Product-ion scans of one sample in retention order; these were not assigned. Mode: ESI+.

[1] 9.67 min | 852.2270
dominant, 50-100% at m/z 355.0703, 371.0999, 429.0880, 575.5036.
major, 15-50% at m/z 223.0642, 299.0588, 356.0751, 372.1063, 373.0758, 373.1040, 430.0953, 445.1183, 576.5028, 808.0027.

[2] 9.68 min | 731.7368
dominant, 50-100% at m/z 366.3733.
major, 15-50% at m/z 184.0736, 284.2920, 367.3715, 589.5201, 590.5244, 591.5311.
minor, 4-15% at m/z 263.2354, 276.2710, 338.2751, 368.3769, 575.5067, 592.5861, 728.4633.

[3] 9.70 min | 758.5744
dominant, 50-100% at m/z 184.0738, 575.5004.
major, 15-50% at m/z 576.5036.
minor, 4-15% at m/z 185.0772, 313.2744, 338.2743, 350.2661, 438.2310, 474.9969, 577.4998, 603.5377, 617.5109, 617.5812, 618.5873.

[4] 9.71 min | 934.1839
dominant, 50-100% at m/z 934.1833.
major, 15-50% at m/z 358.0580, 358.0729, 417.0319.
minor, 4-15% at m/z 224.0579, 301.0494, 355.0652, 356.0648, 357.0513, 360.0219, 361.0284, 415.0310, 416.0360, 493.0480.

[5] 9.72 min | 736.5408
dominant, 50-100% at m/z 719.5218, 720.5232.
major, 15-50% at m/z 184.0747, 185.0771, 576.5106, 593.3794, 594.3767, 597.4900, 599.4955, 695.4661.
minor, 4-15% at m/z 264.2342, 579.3556, 599.5437, 721.5228.

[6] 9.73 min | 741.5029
dominant, 50-100% at m/z 601.5173, 741.4976.
major, 15-50% at m/z 263.2361, 597.4911, 599.4996, 600.5054, 602.5204, 603.5380, 720.5256.
minor, 4-15% at m/z 221.0461, 241.0706, 575.5040, 576.5142, 604.5306.

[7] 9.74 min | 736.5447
dominant, 50-100% at m/z 593.3724, 597.4894, 719.5204, 720.5208.
major, 15-50% at m/z 185.0816, 453.2201, 575.5112, 576.5175, 579.3591, 580.3631, 598.4895, 599.5021, 695.4669, 734.5250.

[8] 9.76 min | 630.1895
dominant, 50-100% at m/z 355.0671.
major, 15-50% at m/z 223.0600, 267.0024, 268.0057, 281.0393, 285.0080, 299.0616, 356.0787, 424.7681, 564.9436.
minor, 4-15% at m/z 225.0427, 259.1646, 283.2672, 627.6050.

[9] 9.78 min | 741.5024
dominant, 50-100% at m/z 601.5239, 603.5300, 741.4979.
major, 15-50% at m/z 576.5045, 599.4929, 604.5375.
minor, 4-15% at m/z 184.0718, 575.5012, 582.3791, 597.4682, 600.5178, 602.5233, 695.4634, 720.5239.

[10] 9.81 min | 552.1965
dominant, 50-100% at m/z 225.0431, 285.0074, 299.0608, 355.0693.
major, 15-50% at m/z 223.0639, 226.0425, 281.0506, 300.0589, 301.0581, 341.0177, 356.0702, 359.0274.
minor, 4-15% at m/z 287.0084, 303.0184.

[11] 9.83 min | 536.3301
dominant, 50-100% at m/z 309.1041, 365.1639.
major, 15-50% at m/z 225.0529, 253.0405, 281.3054, 282.2768, 283.2855, 287.0052, 303.0157, 327.1117, 366.1605, 534.5101.
minor, 4-15% at m/z 306.1593, 370.1879.

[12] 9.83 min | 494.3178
dominant, 50-100% at m/z 253.0446, 309.1029.
major, 15-50% at m/z 247.1707, 254.0414, 365.1648.
minor, 4-15% at m/z 183.1806, 184.0701, 310.1130, 311.1171, 318.8052, 327.1211, 366.1727, 383.1865, 440.9713.

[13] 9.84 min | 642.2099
dominant, 50-100% at m/z 237.0784, 299.0609, 355.0703.
major, 15-50% at m/z 223.0647, 267.0023, 281.0516, 285.0101, 356.0705, 357.0668, 359.0272.
minor, 4-15% at m/z 225.0425, 286.0116, 341.0173, 360.0290.

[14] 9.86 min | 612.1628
dominant, 50-100% at m/z 299.0614, 355.0698.
major, 15-50% at m/z 223.0653, 225.0423, 239.0939, 281.0480, 285.0112, 300.0599, 356.0700.
minor, 4-15% at m/z 226.0432, 266.9958, 282.0456, 301.0610, 357.0676.

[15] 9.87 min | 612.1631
dominant, 50-100% at m/z 223.0635, 225.0427, 299.0623, 355.0713.
major, 15-50% at m/z 224.0644, 266.9990, 281.0502, 297.0825, 356.0704, 357.0685.
minor, 4-15% at m/z 226.0404, 282.0489, 300.0614, 301.0587.

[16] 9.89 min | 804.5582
dominant, 50-100% at m/z 621.4894, 622.4842.
major, 15-50% at m/z 313.3000, 591.5353, 599.5173, 623.4933, 644.5263, 717.4567, 745.4765, 746.4879, 747.4973, 802.0217, 802.5718, 804.5527.

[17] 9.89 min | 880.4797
dominant, 50-100% at m/z 305.9786.
major, 15-50% at m/z 224.0685, 275.9704, 597.5097, 880.4837.
minor, 4-15% at m/z 268.0107, 359.2993, 506.2462, 510.0803, 576.5005, 615.4890, 621.5171, 851.9305, 878.4990.

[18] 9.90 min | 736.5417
dominant, 50-100% at m/z 719.5127.
major, 15-50% at m/z 579.3603, 580.3773, 593.3715, 720.5283.
minor, 4-15% at m/z 247.2401, 463.4852, 593.5814, 597.4938, 599.4850, 607.3952, 677.4659, 721.5245, 733.5526.

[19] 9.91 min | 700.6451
dominant, 50-100% at m/z 282.2792, 355.0723.
major, 15-50% at m/z 223.0637, 264.2699, 265.2487, 283.2827, 299.0540, 300.2880, 429.0852, 577.5077, 646.6091, 664.6207, 666.6292, 682.6478.

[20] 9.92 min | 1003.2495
dominant, 50-100% at m/z 415.0319, 489.0533.
major, 15-50% at m/z 299.0678, 300.0591, 355.0723, 359.0305, 361.0335, 371.0986, 400.9897, 416.0394, 418.9999, 429.0869, 431.0778, 563.0731.

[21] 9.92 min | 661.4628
dominant, 50-100% at m/z 661.4660.
major, 15-50% at m/z 405.2244, 489.3505, 490.3603.
minor, 4-15% at m/z 245.0377, 281.2083, 371.2350, 383.2442, 384.2507, 407.2555, 495.2632, 496.2643, 608.3878, 645.4261.

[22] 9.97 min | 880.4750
dominant, 50-100% at m/z 305.9796.
major, 15-50% at m/z 306.9785, 880.4841.
minor, 4-15% at m/z 284.0012, 285.0277, 307.9836, 324.0161, 371.3872, 378.9995, 540.3428, 595.4744, 735.4695, 877.7267, 878.7181.

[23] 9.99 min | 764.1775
dominant, 50-100% at m/z 184.0742.
major, 15-50% at m/z 186.0805, 267.0013, 355.0666, 400.9801, 401.9900, 415.0432, 418.9919, 420.9900, 489.0615, 491.0531, 575.5016, 576.5084, 577.5156.

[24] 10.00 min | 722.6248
dominant, 50-100% at m/z 722.6308.
major, 15-50% at m/z 579.3572, 719.5046.
minor, 4-15% at m/z 228.1787, 251.0557, 297.2798, 310.3125, 327.0761, 328.0821, 429.0794, 454.2184, 467.2410, 593.3709, 594.3894.

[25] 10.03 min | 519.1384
dominant, 50-100% at m/z 299.0632.
major, 15-50% at m/z 221.0804, 281.0500, 283.0323, 300.0611, 326.9722, 344.9715, 359.0267.
minor, 4-15% at m/z 301.0729, 324.9800, 345.0059, 346.9629, 415.0356, 516.3320.

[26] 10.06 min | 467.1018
dominant, 50-100% at m/z 361.0265, 467.1022.
major, 15-50% at m/z 301.0602, 341.0083, 343.0183, 360.0280.
minor, 4-15% at m/z 210.0102, 225.0462, 227.0365, 228.0405, 326.9799, 344.0142, 344.9965, 362.0172.

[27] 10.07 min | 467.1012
dominant, 50-100% at m/z 467.1035.
major, 15-50% at m/z 225.0416, 226.0407, 227.0351, 301.0611, 329.9949, 343.0165, 344.9963, 361.0315, 362.0299, 433.3025.
minor, 4-15% at m/z 268.9882, 359.0292, 408.0546.

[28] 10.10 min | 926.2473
dominant, 50-100% at m/z 223.0620, 299.0603, 355.0688, 922.0072.
major, 15-50% at m/z 224.0642, 225.0444, 297.0793, 356.0680, 357.0684, 359.0290, 371.1023, 429.0902, 430.0876, 923.0139.

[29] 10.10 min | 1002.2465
dominant, 50-100% at m/z 299.0598, 355.0688, 357.0479, 359.0272, 415.0363.
major, 15-50% at m/z 223.0608, 285.0089, 356.0727, 358.0622, 361.0226, 371.1004, 417.0389, 429.0834, 490.0522.

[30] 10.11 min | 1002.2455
dominant, 50-100% at m/z 355.0691, 357.0464, 371.1061, 415.0427.
major, 15-50% at m/z 297.0790, 299.0643, 301.0543, 341.0194, 356.0656, 358.0539, 359.0324, 360.0328, 373.1047, 429.0859.

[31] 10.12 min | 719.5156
dominant, 50-100% at m/z 453.2211, 575.4971, 576.5010, 593.3767, 719.5100.
major, 15-50% at m/z 327.0753, 454.2193, 467.2307, 577.5126, 579.3497, 580.3539, 594.3828, 621.4951.
minor, 4-15% at m/z 339.2915.

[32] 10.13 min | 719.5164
dominant, 50-100% at m/z 575.4959, 576.5072, 593.3747, 719.5093.
major, 15-50% at m/z 226.1804, 263.2369, 313.2696, 337.2697, 551.3234, 577.5212, 579.3652, 594.3799, 607.3926, 717.4398.

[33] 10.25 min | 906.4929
dominant, 50-100% at m/z 305.9812, 906.4921.
major, 15-50% at m/z 268.0081, 283.9977, 304.0770, 306.0236, 383.2549, 416.1607, 434.9417, 456.8289, 513.3709, 575.2502, 619.4493, 793.6935.

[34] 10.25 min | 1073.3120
dominant, 50-100% at m/z 355.0710, 371.1030, 429.0907.
major, 15-50% at m/z 226.0462, 285.0113, 299.0725, 300.0615, 342.0167, 360.0237, 373.0856, 430.0837, 431.0836, 447.1174, 906.4962.

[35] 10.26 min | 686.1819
dominant, 50-100% at m/z 299.0605, 355.0703.
major, 15-50% at m/z 223.0631, 225.0426, 281.0479, 285.0082, 297.0826, 300.0625, 356.0736, 359.0265, 360.0276, 373.0802, 429.0872.
minor, 4-15% at m/z 207.0343.

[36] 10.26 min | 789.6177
dominant, 50-100% at m/z 184.0743.
major, 15-50% at m/z 575.5014.
minor, 4-15% at m/z 185.0768, 185.1191, 279.2241, 299.1609, 313.2120, 355.0670, 355.1180, 493.3887, 502.1291, 508.1998, 577.5182, 603.5236.

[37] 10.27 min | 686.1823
dominant, 50-100% at m/z 299.0611, 355.0698.
major, 15-50% at m/z 223.0646, 225.0430, 281.0513, 285.0063, 300.0641, 301.0579, 356.0701, 359.0294, 429.0900.
minor, 4-15% at m/z 224.0642, 357.0699, 373.0811.

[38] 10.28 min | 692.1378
dominant, 50-100% at m/z 692.1353.
major, 15-50% at m/z 299.0607, 300.0595, 301.0598, 355.0625, 358.0634, 575.5030, 576.5047.
minor, 4-15% at m/z 227.0339, 283.0497, 285.0113, 302.0727, 373.1007, 577.5072.

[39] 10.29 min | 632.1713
dominant, 50-100% at m/z 300.0620, 301.0610, 356.0710.
major, 15-50% at m/z 224.0655, 225.0422, 226.0385, 227.0398, 287.0090, 299.0602, 302.0612, 357.0792, 358.0749, 375.0791, 632.1657.

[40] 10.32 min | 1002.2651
dominant, 50-100% at m/z 299.0614, 355.0688.
major, 15-50% at m/z 223.0647, 300.0564, 356.0731, 357.0728, 359.0271, 371.1014, 373.0837, 429.0840, 430.0860.
minor, 4-15% at m/z 281.0533, 372.1018, 445.1191.

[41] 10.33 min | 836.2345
dominant, 50-100% at m/z 355.0681.
major, 15-50% at m/z 236.0291, 297.0807, 341.0170, 356.0656, 359.0265, 360.0311, 429.0942, 431.0803, 575.5020, 577.5356, 601.5139, 722.1849, 780.5460.

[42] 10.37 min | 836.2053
dominant, 50-100% at m/z 355.0709.
major, 15-50% at m/z 299.0610, 299.0897, 359.0333, 400.9873, 415.0353, 416.0306, 419.9998, 575.4969, 599.5072, 721.4748, 780.5505.
minor, 4-15% at m/z 203.1279, 356.0791.

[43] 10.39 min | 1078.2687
dominant, 50-100% at m/z 355.0673, 415.0359.
major, 15-50% at m/z 223.0601, 281.0538, 356.0752, 357.0489, 359.0298, 371.0998, 373.0749, 417.0356, 429.0935, 489.0520, 490.0595, 565.0777.

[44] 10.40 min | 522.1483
dominant, 50-100% at m/z 299.0616.
major, 15-50% at m/z 252.0458, 283.0276, 300.0559, 326.9670, 344.9790, 460.3106.
minor, 4-15% at m/z 216.0617, 360.0406, 363.9821, 378.1895, 409.1957, 467.1120, 505.2721.

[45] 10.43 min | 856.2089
dominant, 50-100% at m/z 355.0705, 356.0704, 357.0682, 856.2101.
major, 15-50% at m/z 223.0637, 299.0625, 300.0630, 301.0611, 358.0692, 359.0269, 359.0630, 361.0269, 373.0928, 431.0857.

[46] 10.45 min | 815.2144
dominant, 50-100% at m/z 299.0606, 355.0708.
major, 15-50% at m/z 225.0422, 239.0964, 240.0972, 281.0519, 285.0051, 300.0597, 341.0201, 356.0726, 359.0292, 415.0321, 418.9937.
minor, 4-15% at m/z 267.0007.

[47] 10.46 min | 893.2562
dominant, 50-100% at m/z 355.0683.
major, 15-50% at m/z 239.0949, 281.0483, 299.0614, 341.0171, 356.0713, 359.0259, 371.1025, 373.0776, 415.0327, 429.0869, 431.0838.
minor, 4-15% at m/z 225.0415, 357.0628.

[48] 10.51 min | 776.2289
dominant, 50-100% at m/z 355.0686.
major, 15-50% at m/z 184.0768, 285.0056, 299.0671, 313.2937, 342.0137, 356.0768, 357.0665, 359.0317, 429.0888, 575.5049, 597.4946, 721.4667, 733.5303.

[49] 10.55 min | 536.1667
dominant, 50-100% at m/z 299.0624.
major, 15-50% at m/z 225.0415, 281.0522, 300.0621, 344.9769, 359.0303.
minor, 4-15% at m/z 239.0961, 282.0483, 282.2793, 301.0594, 327.9683, 345.9738, 415.0357, 416.0397.

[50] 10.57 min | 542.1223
dominant, 50-100% at m/z 542.1200.
major, 15-50% at m/z 300.0601, 301.0628, 302.0625.
minor, 4-15% at m/z 242.0938, 282.0510, 283.0454, 284.0505, 286.0284, 299.0596, 303.0594, 346.9767, 348.9748, 419.0292.

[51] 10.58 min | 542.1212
dominant, 50-100% at m/z 542.1201.
major, 15-50% at m/z 301.0608, 302.0613, 303.0561.
minor, 4-15% at m/z 283.0490, 284.0461, 299.0607, 300.0607, 328.9647, 329.9654, 346.9748, 348.9726, 361.0257, 418.0351.

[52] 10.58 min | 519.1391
dominant, 50-100% at m/z 299.0623.
major, 15-50% at m/z 281.0549, 300.0622, 344.9767.
minor, 4-15% at m/z 225.0416, 239.1036, 267.9964, 282.0516, 283.0341, 301.0644, 326.9624, 346.9684, 359.0282, 360.0284.

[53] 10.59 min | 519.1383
dominant, 50-100% at m/z 299.0613.
major, 15-50% at m/z 281.0501, 300.0609, 344.9741.
minor, 4-15% at m/z 225.0443, 226.0471, 239.0955, 282.0490, 283.0248, 326.9670, 345.9747, 346.9744, 359.0298, 415.0359.

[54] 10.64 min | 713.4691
dominant, 50-100% at m/z 713.4664.
major, 15-50% at m/z 313.1916, 335.0697, 355.0670, 573.4860, 575.4911, 599.5050, 600.5129, 601.6783.
minor, 4-15% at m/z 239.1019, 263.2333, 338.2743, 363.1789, 453.2158.

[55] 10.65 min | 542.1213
dominant, 50-100% at m/z 542.1199.
major, 15-50% at m/z 300.0595, 301.0587, 302.0574.
minor, 4-15% at m/z 227.0457, 283.0495, 284.0463, 299.0605, 303.0557, 343.0146, 346.9799, 347.9731, 418.0349, 419.0357.

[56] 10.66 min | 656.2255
dominant, 50-100% at m/z 237.0792.
major, 15-50% at m/z 238.0805.
minor, 4-15% at m/z 239.0761, 311.0965.
trace, 0-4% at m/z 223.0632, 299.0616, 312.0934.

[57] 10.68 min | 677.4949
dominant, 50-100% at m/z 677.4949.
major, 15-50% at m/z 211.0970, 215.1861, 240.1318, 265.2203, 495.2619, 551.3304, 561.4796, 563.5086, 674.5261, 675.5501.
minor, 4-15% at m/z 411.3611, 449.2879, 503.3193.

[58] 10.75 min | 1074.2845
dominant, 50-100% at m/z 355.0690.
major, 15-50% at m/z 281.0512, 356.0667, 359.0248, 371.1009, 372.0958, 374.0775, 429.0794, 430.0926, 446.1274.
minor, 4-15% at m/z 297.0816, 415.0344, 503.1379, 685.4755.

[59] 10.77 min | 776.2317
dominant, 50-100% at m/z 355.0753, 359.0297, 475.0038.
major, 15-50% at m/z 281.0490, 283.0312, 283.0512, 299.0558, 356.0779, 361.0302, 371.1017, 415.0367, 431.0874, 460.9563, 597.5077.

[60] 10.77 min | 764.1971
dominant, 50-100% at m/z 223.0647, 225.0427, 299.0636, 355.0704, 356.0695, 357.0678.
major, 15-50% at m/z 184.0726, 282.0508, 285.0107, 300.0633, 301.0578, 358.0671, 359.0258, 361.0286.

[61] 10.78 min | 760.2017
dominant, 50-100% at m/z 184.0739, 299.0624, 355.0694.
major, 15-50% at m/z 223.0632, 225.0431, 281.0519, 285.0096, 300.0618, 356.0688, 357.0675, 359.0289, 371.1010, 373.0855, 429.0835.

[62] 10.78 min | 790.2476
dominant, 50-100% at m/z 237.0793, 299.0625, 355.0709, 359.0289.
major, 15-50% at m/z 184.0721, 238.0795, 341.0177, 356.0681, 357.0722, 360.0313, 371.0983, 373.0811, 429.0865, 430.0833.

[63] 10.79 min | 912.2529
dominant, 50-100% at m/z 299.0593, 355.0703.
major, 15-50% at m/z 239.0975, 282.0498, 300.0658, 341.0179, 356.0756, 359.0285, 360.0251, 431.0796, 476.0159, 605.5441, 745.6414, 795.2153.

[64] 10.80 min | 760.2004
dominant, 50-100% at m/z 184.0743, 355.0694.
major, 15-50% at m/z 223.0648, 225.0440, 281.0501, 285.0075, 299.0623, 300.0611, 356.0709, 429.0832.
minor, 4-15% at m/z 224.0677, 357.0675, 359.0269, 371.0979.

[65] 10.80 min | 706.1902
dominant, 50-100% at m/z 285.0082, 301.0625, 355.0723, 357.0647, 358.0727, 706.1882.
major, 15-50% at m/z 287.0054, 299.0624, 356.0681, 359.0323, 360.0266, 361.0271, 362.0307, 691.4839.

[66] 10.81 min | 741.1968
dominant, 50-100% at m/z 299.0617.
major, 15-50% at m/z 239.0965, 281.0523, 300.0655, 323.2957, 359.0302, 415.0401.
minor, 4-15% at m/z 240.0954, 283.0327, 301.0565, 324.2934, 342.0240, 569.3819, 599.5055.

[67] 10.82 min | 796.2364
dominant, 50-100% at m/z 237.0794, 299.0621, 355.0699, 356.0699, 357.0675, 361.0261.
major, 15-50% at m/z 238.0789, 239.0785, 300.0616, 301.0605, 358.0674, 359.0300, 360.0272, 373.0953.

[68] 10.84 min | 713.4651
dominant, 50-100% at m/z 713.4564.
major, 15-50% at m/z 296.3040, 377.3189.
minor, 4-15% at m/z 267.1609, 269.2486, 281.0530, 285.9952, 302.0628, 306.1394, 377.3596, 391.3022, 434.3126, 599.4957, 694.4700.

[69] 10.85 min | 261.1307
dominant, 50-100% at m/z 261.1313.
major, 15-50% at m/z 184.0994, 190.1314.
minor, 4-15% at m/z 195.8121, 214.2175, 229.1219, 230.8712, 243.1040.

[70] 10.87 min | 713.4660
dominant, 50-100% at m/z 713.4686.
major, 15-50% at m/z 237.0823, 355.0721, 359.0254, 377.3252, 378.3244, 429.0925, 433.3079, 599.5134, 711.3818.
minor, 4-15% at m/z 285.0066, 299.0584, 692.4849, 711.4261.

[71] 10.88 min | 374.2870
dominant, 50-100% at m/z 374.2892.
minor, 4-15% at m/z 249.0603, 313.1770, 315.1722.

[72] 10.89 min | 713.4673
dominant, 50-100% at m/z 713.4692.
major, 15-50% at m/z 359.0202, 377.3231, 599.5040.
minor, 4-15% at m/z 226.0453, 237.0790, 249.1024, 282.2784, 299.0624, 303.0252, 355.0638, 575.5179, 678.6431, 692.4733.

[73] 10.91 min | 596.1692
dominant, 50-100% at m/z 285.0077, 355.0672, 400.9833.
major, 15-50% at m/z 240.0952, 269.0016, 284.2827, 299.0606, 299.0981, 356.0719, 357.0610, 401.9818, 415.0414, 418.9948.
minor, 4-15% at m/z 319.0775.

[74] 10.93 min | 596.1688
dominant, 50-100% at m/z 355.0724.
major, 15-50% at m/z 239.0979, 240.0977, 285.0117, 299.0620, 300.0584, 303.0186, 344.9714, 356.0724.
minor, 4-15% at m/z 286.0119, 345.9740, 373.0689, 400.9971, 419.9969.

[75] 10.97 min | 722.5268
dominant, 50-100% at m/z 453.2195, 579.3525, 705.4908, 706.5026.
major, 15-50% at m/z 327.0749, 328.0818, 427.3585, 442.3316, 580.3693, 581.3813, 600.5279, 623.4980, 706.6139, 707.5449.

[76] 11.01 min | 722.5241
dominant, 50-100% at m/z 579.3603, 705.4987.
major, 15-50% at m/z 264.2398, 327.0751, 453.2213, 580.3625, 703.4929, 704.5021, 706.4927, 707.5182.
minor, 4-15% at m/z 238.0837, 465.3705, 566.9719, 578.5266.

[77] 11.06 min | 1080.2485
dominant, 50-100% at m/z 300.0620, 355.0703, 357.0683, 1080.2435.
major, 15-50% at m/z 299.0586, 301.0660, 356.0753, 358.0650, 359.0236, 429.0875, 430.0891, 431.0810, 445.1182, 448.1049.

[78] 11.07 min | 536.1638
dominant, 50-100% at m/z 299.0632.
major, 15-50% at m/z 267.0074, 281.0481, 282.2771, 282.3067, 283.0335, 286.9221, 300.0618, 344.9706.
minor, 4-15% at m/z 199.0422, 267.9983, 295.1427, 301.0743, 345.9776.

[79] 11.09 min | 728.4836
dominant, 50-100% at m/z 728.4789.
major, 15-50% at m/z 581.3510, 725.4612.
minor, 4-15% at m/z 225.1672, 265.1566, 329.3312, 331.1832, 397.3798, 423.0113, 462.2868, 482.3216, 617.5600, 632.5665, 670.4500.

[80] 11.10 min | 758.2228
dominant, 50-100% at m/z 184.0724, 299.0611, 355.0686, 359.0280, 415.0371.
major, 15-50% at m/z 239.0951, 281.0499, 300.0634, 341.0192, 356.0698, 360.0313, 416.0371, 417.0302, 429.0871.

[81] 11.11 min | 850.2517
dominant, 50-100% at m/z 355.0684, 359.0289, 549.0239.
major, 15-50% at m/z 221.0846, 225.0479, 239.0970, 299.0666, 341.0345, 344.9749, 356.0719, 357.0599, 372.0963, 415.0388, 474.9986.

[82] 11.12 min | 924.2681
dominant, 50-100% at m/z 355.0665, 922.0036.
major, 15-50% at m/z 223.0575, 239.0906, 285.0061, 299.0597, 300.0612, 341.0107, 359.0280, 371.0982, 372.1044, 373.0772, 415.0359, 429.0870.

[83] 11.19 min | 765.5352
dominant, 50-100% at m/z 579.3654, 705.4998.
major, 15-50% at m/z 311.3088, 417.0308, 454.2208, 580.3590, 583.3899, 706.5059, 727.4975.
minor, 4-15% at m/z 215.1656, 459.2459, 525.8643, 706.6338, 728.5009.

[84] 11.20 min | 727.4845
dominant, 50-100% at m/z 727.4843.
minor, 4-15% at m/z 707.5240.
trace, 0-4% at m/z 248.0254, 265.1511, 306.0013, 328.0892, 367.0977, 453.2138, 521.4525, 549.2655, 563.4987, 581.3692, 706.5116, 709.6464.

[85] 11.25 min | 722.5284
dominant, 50-100% at m/z 579.3619, 705.5026, 706.5012.
major, 15-50% at m/z 327.0744, 453.2199, 580.3642, 707.5056.
minor, 4-15% at m/z 454.2244, 581.3584, 685.0179, 722.5205.
trace, 0-4% at m/z 291.2267, 607.3914, 689.0144.

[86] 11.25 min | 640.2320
dominant, 50-100% at m/z 237.0784.
major, 15-50% at m/z 223.0649, 238.0783.
minor, 4-15% at m/z 237.1530, 239.0753, 240.0816, 243.0201, 299.0481, 300.0723, 311.1095, 316.1902, 355.0728, 455.4064, 538.9568.

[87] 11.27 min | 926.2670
dominant, 50-100% at m/z 355.0708, 359.0296.
major, 15-50% at m/z 225.0434, 297.0705, 298.0778, 300.0899, 356.0706, 362.3331, 371.0978, 429.0932, 430.0933, 921.9982.
minor, 4-15% at m/z 357.0734, 609.9905.

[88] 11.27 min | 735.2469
dominant, 50-100% at m/z 237.0797.
major, 15-50% at m/z 238.0807, 239.0790.
minor, 4-15% at m/z 223.0656, 240.0751, 311.0931, 312.0974, 313.0994.
trace, 0-4% at m/z 224.0634, 226.0447, 299.0555, 461.1374.

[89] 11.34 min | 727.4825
dominant, 50-100% at m/z 727.4822.
major, 15-50% at m/z 685.4366, 686.4412.
minor, 4-15% at m/z 237.0793, 580.3621, 706.5111, 707.5049.
trace, 0-4% at m/z 453.2168, 454.2318, 552.3299, 608.4052, 609.4104, 613.5985, 687.4467.

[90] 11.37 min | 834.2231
dominant, 50-100% at m/z 355.0694.
major, 15-50% at m/z 225.0436, 281.0532, 299.0624, 356.0693, 357.0672, 359.0294.
minor, 4-15% at m/z 223.0651, 285.0135, 301.0637, 341.0171, 371.1013, 372.1068, 429.0936.

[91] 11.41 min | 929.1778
dominant, 50-100% at m/z 869.2204, 870.2296, 871.2231.
major, 15-50% at m/z 872.2203, 873.2199.
minor, 4-15% at m/z 223.0620, 266.9920, 299.0591, 355.0672, 356.0604, 358.0648, 371.0998, 373.1104, 542.1646.

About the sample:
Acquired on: maXis
This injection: run type: blank; method: C18 reversed phase, ESI, maXis Q-TOF
Title: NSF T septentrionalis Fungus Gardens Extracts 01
